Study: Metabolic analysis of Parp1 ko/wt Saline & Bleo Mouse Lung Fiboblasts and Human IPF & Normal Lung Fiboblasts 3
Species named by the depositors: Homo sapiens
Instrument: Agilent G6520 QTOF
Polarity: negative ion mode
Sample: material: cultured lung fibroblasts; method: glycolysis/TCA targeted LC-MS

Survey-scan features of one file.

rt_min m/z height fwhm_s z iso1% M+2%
5.19 177.038 8.3e2 15 - - -
5.19 223.022 8.3e2 21 - - -
5.19 235.178 7.9e2 7 - - -
5.19 345.011 6.4e2 8 - - -
5.19 984.993 5.8e2 34 - - -
5.19 1006.976 5.5e2 35 - - -
5.19 1043.039 4.9e2 27 - - -
5.20 469.943 6.1e2 43 - - -
5.22 250.040 6.4e2 11 - - -
5.22 1005.013 6.3e2 10 - - -
5.22 152.932 5.6e2 6 - - -
5.22 983.256 4.5e2 15 - - -
5.24 312.907 7.4e2 21 - - -
5.24 249.973 7.0e2 34 - - -
5.24 138.018 5.4e2 26 - - -
5.24 1034.993 5.0e2 48 - - -
5.25 116.973 9.2e2 5 - - -
5.25 311.165 8.6e2 11 - - -
5.25 340.992 6.7e2 9 - - -
5.25 316.066 5.9e2 8 - - -
5.27 151.045 5.8e2 10 - - -
5.29 225.076 5.5e2 10 - - -
5.34 757.979 6.1e2 90 - - -
5.35 298.999 8.8e2 9 - - -
5.35 882.021 5.2e2 11 - - -
5.37 129.090 7.5e2 44 - - -
5.37 262.059 7.3e2 13 - - -
5.37 250.041 5.8e2 7 - - -
5.37 277.047 4.9e2 33 - - -
5.39 211.065 4.9e2 48 - - -
5.39 260.917 4.5e2 13 - - -
5.40 329.095 5.9e2 17 - - -
5.42 223.020 6.9e2 18 - - -
5.42 112.984 6.0e2 13 - - -
5.42 116.071 5.8e2 28 - - -
5.42 423.087 5.7e2 14 - - -
5.42 989.007 4.4e2 11 - - -
5.44 142.018 5.4e2 19 - - -
5.44 280.971 5.3e2 9 - - -
5.44 271.158 4.7e2 17 - - -
5.44 171.099 4.6e2 9 - - -
5.45 279.231 6.8e2 26 - - -
5.45 286.909 4.6e2 14 - - -
5.47 209.068 5.9e2 18 - - -
5.47 197.806 4.8e2 31 - - -
5.49 185.154 6.0e2 21 - - -
5.50 332.914 7.1e2 40 - - -
5.50 183.002 6.5e2 12 - - -
5.50 234.003 4.9e2 10 - - -
5.52 250.043 7.4e2 12 - - -
5.52 345.087 7.2e2 13 - - -
5.52 481.963 6.0e2 65 - - -
5.53 176.986 9.1e2 12 - - -
5.55 271.154 5.5e2 27 - - -
5.55 150.934 5.5e2 11 - - -
5.57 271.086 8.1e2 37 - - -
5.57 828.988 7.3e2 23 - - -
5.58 999.017 1.0e3 59 - - -
5.58 130.089 8.0e2 20 - - -
5.58 183.005 7.3e2 26 - - -
5.58 867.000 6.6e2 9 - - -
5.58 858.975 6.1e2 71 - - -
5.58 113.023 6.0e2 14 - - -
5.58 709.947 5.8e2 21 - - -
5.58 423.096 5.4e2 7 - - -
5.58 882.997 5.4e2 34 - - -
5.58 503.967 4.9e2 12 - - -
5.58 876.997 4.4e2 11 - - -
5.60 262.062 7.7e2 46 - - -
5.60 293.177 6.8e2 11 - - -
5.60 449.098 5.4e2 37 - - -
5.62 130.991 6.5e2 15 - - -
5.62 225.076 5.7e2 13 - - -
5.62 960.977 4.5e2 6 - - -
5.63 232.922 7.7e2 31 - - -
5.63 305.020 7.2e2 19 - - -
5.65 1006.977 4.7e2 24 - - -
5.67 152.937 6.8e2 8 - - -
5.67 151.050 6.0e2 22 - - -
5.68 345.087 7.2e2 32 - - -
5.70 312.907 9.1e2 20 - - -
5.73 250.042 5.9e2 8 - - -
5.73 380.987 5.3e2 10 - - -
5.75 174.988 9.5e2 7 - - -
5.75 298.999 7.7e2 15 - - -
5.75 423.091 4.5e2 23 - - -
5.77 365.028 6.4e2 28 - - -
5.77 469.944 5.5e2 30 - - -
5.78 357.928 9.1e2 26 - - -
5.78 347.010 7.8e2 14 - - -
5.78 968.999 6.7e2 51 - - -
5.78 209.070 6.3e2 24 - - -
5.82 130.086 7.2e2 26 - - -
5.82 249.972 5.3e2 9 - - -
5.83 232.924 7.5e2 48 - - -
5.83 242.174 6.7e2 31 - - -
5.83 181.006 5.9e2 13 - - -
5.83 286.098 5.5e2 22 - - -
5.83 279.230 5.3e2 16 - - -
5.83 282.249 4.6e2 7 - - -
